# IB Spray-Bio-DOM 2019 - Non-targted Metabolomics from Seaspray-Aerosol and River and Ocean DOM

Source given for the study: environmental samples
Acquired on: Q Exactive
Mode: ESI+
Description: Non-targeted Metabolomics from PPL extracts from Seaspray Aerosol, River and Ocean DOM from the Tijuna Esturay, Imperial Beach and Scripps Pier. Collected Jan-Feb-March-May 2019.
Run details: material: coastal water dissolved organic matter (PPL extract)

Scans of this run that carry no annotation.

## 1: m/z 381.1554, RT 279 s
m/z 381.1586 / 91 | 363.1456 / 100 | 349.1383 / 40 | 345.1349 / 68 | 335.1508 / 57 | 327.1232 / 36 | 317.1398 / 89 | 317.1054 / 36 | 303.1246 / 40 | 299.1284 / 66 | 289.1446 / 45 | 275.1289 / 43 | 271.1334 / 61 | 257.1173 / 49 | 243.1383 / 39 | 243.1015 / 38 | 229.1224 / 46 | 173.0963 / 36.

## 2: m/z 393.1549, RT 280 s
m/z 393.1591 / 100 | 375.1482 / 74 | 361.1392 / 29 | 357.1350 / 52 | 347.1514 / 54 | 333.1379 / 28 | 329.1394 / 67 | 315.1253 / 28 | 311.1287 / 43 | 301.1444 / 37 | 287.1293 / 32 | 283.1336 / 46 | 269.1178 / 38 | 255.1376 / 28 | 241.1225 / 39 | 227.1069 / 33 | 199.1120 / 26 | 171.1169 / 27.

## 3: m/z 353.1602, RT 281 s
m/z 353.1641 / 91 | 335.1515 / 100 | 335.1136 / 63 | 317.1390 / 88 | 307.1548 / 49 | 307.1182 / 42 | 289.1439 / 92 | 289.1082 / 62 | 275.1287 / 42 | 271.1330 / 78 | 261.1129 / 48 | 243.1384 / 59 | 243.1019 / 49 | 229.1226 / 58 | 215.1066 / 64 | 201.0911 / 43 | 187.1118 / 48 | 173.0962 / 50.

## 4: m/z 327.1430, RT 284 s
m/z 327.1406 / 100 | 309.1326 / 16 | 291.1218 / 17 | 263.1279 / 16 | 249.1115 / 9 | 245.1175 / 14 | 231.1015 / 12 | 217.1226 / 13 | 217.0863 / 8 | 203.1069 / 13 | 189.0910 / 10 | 175.1118 / 9 | 161.0962 / 9 | 147.0805 / 8 | 133.1012 / 8 | 119.0856 / 8 | 109.0649 / 8 | 89.0598 / 8.

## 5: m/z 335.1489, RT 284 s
m/z 317.1802 / 39 | 317.1422 / 100 | 317.1086 / 55 | 303.1343 / 53 | 299.1293 / 49 | 289.1453 / 70 | 271.1335 / 82 | 243.1377 / 68 | 229.1205 / 60 | 225.1275 / 40 | 215.1066 / 47 | 211.1124 / 48 | 187.1119 / 45 | 183.1168 / 40 | 173.0961 / 39 | 171.1167 / 40 | 157.1013 / 47 | 109.0649 / 42.

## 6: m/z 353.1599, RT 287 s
m/z 353.1638 / 82 | 335.1511 / 100 | 335.1130 / 58 | 317.1390 / 92 | 307.1181 / 46 | 289.1440 / 93 | 289.1078 / 58 | 271.1332 / 73 | 261.1128 / 48 | 243.1385 / 60 | 243.1020 / 52 | 229.1223 / 67 | 229.0867 / 43 | 215.1070 / 52 | 201.0910 / 49 | 187.1119 / 43 | 173.0962 / 45 | 157.1013 / 43.

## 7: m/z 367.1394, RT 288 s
m/z 367.1418 / 100 | 349.1683 / 71 | 349.1292 / 93 | 331.1552 / 71 | 331.1180 / 62 | 321.1347 / 64 | 313.1440 / 46 | 303.1597 / 59 | 303.1241 / 95 | 289.1084 / 49 | 285.1487 / 61 | 285.1128 / 60 | 275.1286 / 57 | 261.1113 / 45 | 257.1176 / 73 | 243.1011 / 52 | 229.1224 / 62 | 215.1071 / 60.

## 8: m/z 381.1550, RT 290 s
m/z 381.1573 / 93 | 363.1456 / 98 | 349.1378 / 39 | 345.1714 / 39 | 345.1340 / 83 | 335.1501 / 64 | 317.1390 / 100 | 303.1240 / 45 | 299.1281 / 84 | 289.1441 / 44 | 275.1286 / 38 | 271.1334 / 69 | 257.1174 / 60 | 243.1384 / 43 | 229.1221 / 51 | 215.1070 / 44 | 173.0962 / 45 | 157.1014 / 40.

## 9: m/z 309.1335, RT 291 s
m/z 291.1256 / 100 | 277.1178 / 42 | 273.1129 / 62 | 263.1296 / 81 | 245.1178 / 98 | 231.1008 / 63 | 217.1223 / 75 | 203.1064 / 77 | 199.1119 / 54 | 189.0908 / 58 | 185.0962 / 43 | 175.1119 / 54 | 171.1169 / 42 | 161.0962 / 53 | 159.1168 / 48 | 157.1014 / 56 | 119.0857 / 46 | 83.0493 / 44.

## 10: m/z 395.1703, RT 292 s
m/z 395.1729 / 74 | 377.1619 / 100 | 377.1227 / 42 | 359.1497 / 82 | 349.1289 / 44 | 341.1389 / 38 | 331.1550 / 82 | 331.1183 / 54 | 313.1440 / 68 | 303.1236 / 43 | 285.1488 / 55 | 285.1126 / 44 | 271.1329 / 53 | 257.1171 / 39 | 243.1383 / 41 | 229.1221 / 46 | 225.1278 / 37 | 215.1069 / 45.

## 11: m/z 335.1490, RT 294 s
m/z 317.1415 / 100 | 303.1338 / 57 | 299.1290 / 43 | 289.1449 / 70 | 271.1334 / 78 | 257.1156 / 38 | 243.1374 / 58 | 229.1218 / 59 | 215.1067 / 45 | 211.1121 / 40 | 201.1275 / 41 | 187.1119 / 41 | 183.1170 / 40 | 173.0959 / 36 | 164.0707 / 90 | 159.1168 / 35 | 157.1012 / 43 | 119.0856 / 36.

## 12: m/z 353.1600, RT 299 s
m/z 353.1624 / 96 | 335.1503 / 100 | 335.1126 / 50 | 317.1397 / 71 | 307.1550 / 44 | 289.1437 / 99 | 289.1082 / 48 | 275.1284 / 46 | 271.1330 / 75 | 267.1857 / 65 | 247.1326 / 42 | 243.1383 / 63 | 243.1019 / 43 | 229.1224 / 61 | 215.1068 / 50 | 201.1273 / 46 | 187.1118 / 48 | 173.0962 / 48.

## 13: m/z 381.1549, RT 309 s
m/z 381.1574 / 87 | 363.1834 / 45 | 363.1452 / 100 | 349.1382 / 49 | 349.0948 / 55 | 345.1711 / 44 | 345.1338 / 80 | 335.1499 / 57 | 317.1391 / 99 | 299.1645 / 47 | 299.1282 / 74 | 289.1440 / 50 | 275.1285 / 48 | 271.1336 / 66 | 257.1178 / 51 | 243.1380 / 48 | 229.1224 / 55 | 215.1065 / 43.

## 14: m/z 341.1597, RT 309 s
m/z 323.1493 / 79 | 323.1123 / 52 | 305.1387 / 79 | 277.1440 / 86 | 277.1081 / 53 | 273.1810 / 68 | 259.1332 / 91 | 245.1177 / 60 | 231.1379 / 52 | 231.1017 / 70 | 217.1224 / 70 | 217.0867 / 57 | 205.1193 / 100 | 203.1067 / 73 | 189.0910 / 69 | 173.0960 / 56 | 161.0963 / 52 | 145.1013 / 54.

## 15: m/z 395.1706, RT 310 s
m/z 395.1729 / 85 | 377.1613 / 100 | 377.1227 / 43 | 359.1497 / 91 | 349.1660 / 45 | 331.1548 / 76 | 331.1195 / 52 | 317.1392 / 45 | 313.1437 / 86 | 285.1489 / 60 | 271.1333 / 53 | 257.1167 / 39 | 243.1382 / 43 | 229.1222 / 43 | 225.1276 / 39 | 203.1065 / 40 | 185.0960 / 42 | 109.0649 / 42.

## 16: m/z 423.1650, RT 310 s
m/z 423.1608 / 99 | 405.1528 / 100 | 387.1400 / 74 | 377.1602 / 51 | 359.1497 / 78 | 345.1346 / 53 | 341.1388 / 71 | 331.1549 / 46 | 313.1439 / 60 | 299.1278 / 55 | 267.1384 / 43 | 257.1173 / 44 | 253.1229 / 47 | 227.1073 / 43 | 175.0756 / 49 | 171.1168 / 43 | 109.0648 / 45 | 105.0700 / 43.

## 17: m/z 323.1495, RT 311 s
m/z 323.1516 / 100 | 305.1762 / 39 | 305.1396 / 90 | 291.1334 / 43 | 287.1643 / 35 | 287.1283 / 57 | 277.1443 / 51 | 259.1335 / 74 | 245.1166 / 43 | 231.1378 / 50 | 217.1223 / 57 | 203.1065 / 40 | 199.1118 / 38 | 175.1120 / 36 | 171.1169 / 42 | 159.1171 / 35 | 157.1014 / 42 | 145.1013 / 36.

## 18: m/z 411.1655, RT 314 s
m/z 411.1618 / 73 | 393.1541 / 95 | 375.1425 / 86 | 365.1606 / 54 | 347.1498 / 100 | 333.1346 / 54 | 329.1386 / 85 | 315.1232 / 46 | 311.1284 / 46 | 301.1439 / 63 | 287.1284 / 68 | 283.1332 / 52 | 269.1176 / 60 | 259.1331 / 49 | 243.1380 / 45 | 241.1227 / 65 | 227.1072 / 52 | 173.0962 / 45.

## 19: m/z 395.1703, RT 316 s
m/z 395.1729 / 83 | 377.1611 / 87 | 377.1222 / 36 | 359.1494 / 76 | 349.1661 / 38 | 331.1546 / 100 | 317.1393 / 52 | 313.1439 / 68 | 299.1285 / 40 | 289.1436 / 37 | 285.1488 / 60 | 271.1333 / 51 | 257.1176 / 35 | 243.1386 / 42 | 229.1227 / 40 | 199.1119 / 36 | 187.1117 / 38 | 109.0649 / 35.

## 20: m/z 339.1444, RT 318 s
m/z 339.1462 / 82 | 321.1708 / 48 | 321.1348 / 100 | 303.1596 / 58 | 303.1232 / 77 | 293.1389 / 68 | 275.1282 / 93 | 261.1128 / 54 | 257.1176 / 59 | 247.1326 / 56 | 243.1020 / 48 | 233.1169 / 57 | 229.1225 / 56 | 215.1072 / 62 | 187.1119 / 62 | 173.0962 / 55 | 145.1013 / 51 | 109.0649 / 47.

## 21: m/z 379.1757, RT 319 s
m/z 379.1786 / 100 | 361.1664 / 95 | 361.1284 / 62 | 343.1551 / 72 | 333.1707 / 47 | 333.1336 / 53 | 315.1597 / 86 | 315.1236 / 55 | 301.1447 / 42 | 297.1488 / 55 | 287.1283 / 43 | 269.1539 / 41 | 269.1176 / 41 | 255.1382 / 45 | 241.1225 / 50 | 199.1119 / 37 | 171.1168 / 39 | 157.1015 / 39.

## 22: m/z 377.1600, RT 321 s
m/z 377.1643 / 100 | 359.1884 / 16 | 359.1505 / 48 | 341.1389 / 29 | 331.1551 / 36 | 317.1404 / 20 | 313.1443 / 45 | 299.1293 / 18 | 295.1332 / 25 | 285.1491 / 30 | 271.1333 / 24 | 267.1383 / 22 | 253.1226 / 22 | 229.1221 / 16 | 225.1278 / 20 | 211.1121 / 19 | 171.1165 / 17 | 109.0649 / 18.

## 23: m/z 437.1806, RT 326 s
m/z 437.1851 / 100 | 419.1754 / 72 | 419.1311 / 42 | 401.1596 / 75 | 391.1805 / 45 | 383.1460 / 47 | 373.1663 / 84 | 359.1496 / 53 | 355.1542 / 87 | 327.1591 / 60 | 313.1436 / 59 | 295.1329 / 43 | 267.1381 / 47 | 211.1124 / 40 | 171.1167 / 46 | 161.0966 / 42 | 109.0649 / 50 | 95.0492 / 47.

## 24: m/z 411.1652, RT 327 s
m/z 411.1596 / 83 | 393.1533 / 93 | 375.1413 / 89 | 365.1613 / 62 | 347.1494 / 100 | 333.1344 / 52 | 329.1752 / 48 | 329.1385 / 79 | 315.1228 / 60 | 301.1439 / 65 | 287.1281 / 55 | 283.1333 / 54 | 269.1175 / 51 | 245.1172 / 47 | 241.1233 / 49 | 227.1069 / 49 | 213.1279 / 48 | 109.0649 / 51.

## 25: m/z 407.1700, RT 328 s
m/z 407.1701 / 100 | 389.1608 / 89 | 371.1494 / 52 | 361.1659 / 49 | 343.1551 / 86 | 329.1400 / 40 | 325.1436 / 62 | 315.1599 / 39 | 301.1438 / 42 | 297.1489 / 48 | 283.1331 / 49 | 269.1178 / 41 | 255.1385 / 41 | 241.1228 / 47 | 227.1071 / 38 | 173.0964 / 36 | 157.1012 / 35 | 93.0700 / 41.

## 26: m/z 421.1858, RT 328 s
m/z 421.1920 / 100 | 403.1861 / 36 | 403.1395 / 29 | 385.1679 / 31 | 375.1844 / 19 | 375.1407 / 18 | 357.1704 / 29 | 357.1342 / 23 | 343.1216 / 35 | 339.1596 / 28 | 315.1599 / 18 | 311.1648 / 22 | 297.1490 / 21 | 173.0962 / 20 | 157.1012 / 18 | 109.0649 / 21 | 107.0857 / 22 | 93.0699 / 19.

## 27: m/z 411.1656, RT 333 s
m/z 393.1505 / 91 | 375.1821 / 57 | 375.1444 / 81 | 365.1615 / 56 | 347.1500 / 100 | 333.1341 / 59 | 329.1388 / 75 | 315.1233 / 56 | 301.1439 / 72 | 287.1280 / 65 | 245.1174 / 51 | 241.1231 / 58 | 227.1080 / 52 | 173.0961 / 56 | 127.0390 / 65 | 123.0805 / 52 | 109.0649 / 62 | 83.0493 / 52.

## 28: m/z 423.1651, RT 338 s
m/z 405.1957 / 51 | 405.1486 / 87 | 387.1864 / 56 | 387.1377 / 55 | 377.1554 / 48 | 369.1704 / 47 | 359.1490 / 100 | 341.1755 / 63 | 341.1386 / 65 | 327.1229 / 50 | 313.1437 / 64 | 299.1281 / 59 | 225.1280 / 48 | 173.0963 / 52 | 161.0965 / 48 | 119.0857 / 55 | 109.0648 / 47 | 95.0492 / 51.

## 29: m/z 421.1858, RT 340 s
m/z 421.1886 / 100 | 403.1808 / 66 | 403.1379 / 34 | 385.1653 / 66 | 357.1703 / 67 | 339.1594 / 48 | 311.1649 / 37 | 297.1491 / 43 | 283.1335 / 40 | 281.1512 / 49 | 269.1537 / 32 | 173.0965 / 32 | 161.0965 / 33 | 157.1013 / 32 | 119.0857 / 39 | 109.0649 / 31 | 95.0493 / 31 | 93.0700 / 33.

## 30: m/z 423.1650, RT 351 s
m/z 405.1951 / 75 | 405.1541 / 100 | 387.1862 / 82 | 387.1353 / 58 | 377.1580 / 61 | 359.1867 / 68 | 359.1492 / 78 | 345.1336 / 64 | 341.1753 / 84 | 341.1386 / 57 | 313.1436 / 70 | 299.1281 / 68 | 285.1489 / 58 | 257.1180 / 59 | 133.1012 / 57 | 123.0806 / 63 | 119.0857 / 66 | 109.0649 / 61.

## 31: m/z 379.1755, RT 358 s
m/z 379.1789 / 81 | 361.1662 / 100 | 351.1545 / 37 | 343.1546 / 76 | 333.1707 / 62 | 325.1441 / 35 | 315.1595 / 88 | 301.1440 / 51 | 297.1490 / 66 | 291.1338 / 62 | 287.1647 / 37 | 283.1332 / 37 | 273.1491 / 40 | 269.1538 / 62 | 255.1381 / 52 | 241.1209 / 42 | 227.1070 / 37 | 173.0961 / 40.

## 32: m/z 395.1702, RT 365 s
m/z 395.1668 / 100 | 377.1570 / 93 | 359.1463 / 76 | 349.1625 / 55 | 331.1518 / 82 | 317.1362 / 54 | 313.1411 / 71 | 303.1570 / 47 | 299.1258 / 40 | 289.1416 / 43 | 285.1465 / 57 | 271.1311 / 66 | 257.1518 / 42 | 257.1158 / 47 | 243.1378 / 47 | 229.1221 / 47 | 123.0805 / 42 | 109.0649 / 42.

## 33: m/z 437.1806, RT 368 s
m/z 437.1771 / 100 | 419.1633 / 40 | 401.2056 / 41 | 401.1526 / 50 | 373.1632 / 50 | 355.1914 / 37 | 355.1531 / 44 | 341.1387 / 41 | 313.1435 / 40 | 285.1487 / 38 | 187.1117 / 37 | 173.0962 / 38 | 161.0963 / 41 | 157.1014 / 39 | 119.0856 / 40 | 109.0649 / 47 | 107.0855 / 43 | 95.0491 / 39.

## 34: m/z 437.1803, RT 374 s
m/z 437.1749 / 100 | 419.1635 / 54 | 401.1539 / 47 | 373.1634 / 61 | 355.1921 / 40 | 355.1541 / 54 | 327.1595 / 40 | 313.1442 / 40 | 267.1379 / 38 | 189.0911 / 39 | 173.0961 / 40 | 161.0962 / 44 | 145.1010 / 44 | 135.0805 / 43 | 123.0805 / 43 | 109.0648 / 50 | 107.0855 / 39 | 95.0491 / 50.

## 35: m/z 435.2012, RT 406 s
m/z 417.1918 / 100 | 399.1771 / 84 | 371.1863 / 74 | 353.1751 / 60 | 325.1806 / 57 | 311.1646 / 67 | 159.1171 / 57 | 157.1014 / 70 | 145.1011 / 59 | 135.0806 / 63 | 133.1012 / 57 | 131.0857 / 56 | 119.0856 / 62 | 109.0649 / 78 | 107.0855 / 74 | 95.0856 / 57 | 95.0492 / 57 | 93.0700 / 60.

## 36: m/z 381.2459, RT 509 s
m/z 381.2464 / 100 | 177.1277 / 13 | 173.0963 / 11 | 159.1172 / 12 | 145.1015 / 13 | 133.1012 / 15 | 131.0854 / 11 | 121.1013 / 18 | 121.0647 / 10 | 119.0857 / 16 | 109.1013 / 12 | 109.0651 / 12 | 107.0856 / 16 | 105.0700 / 17 | 97.0648 / 11 | 95.0855 / 16 | 93.0699 / 20 | 81.0701 / 13.
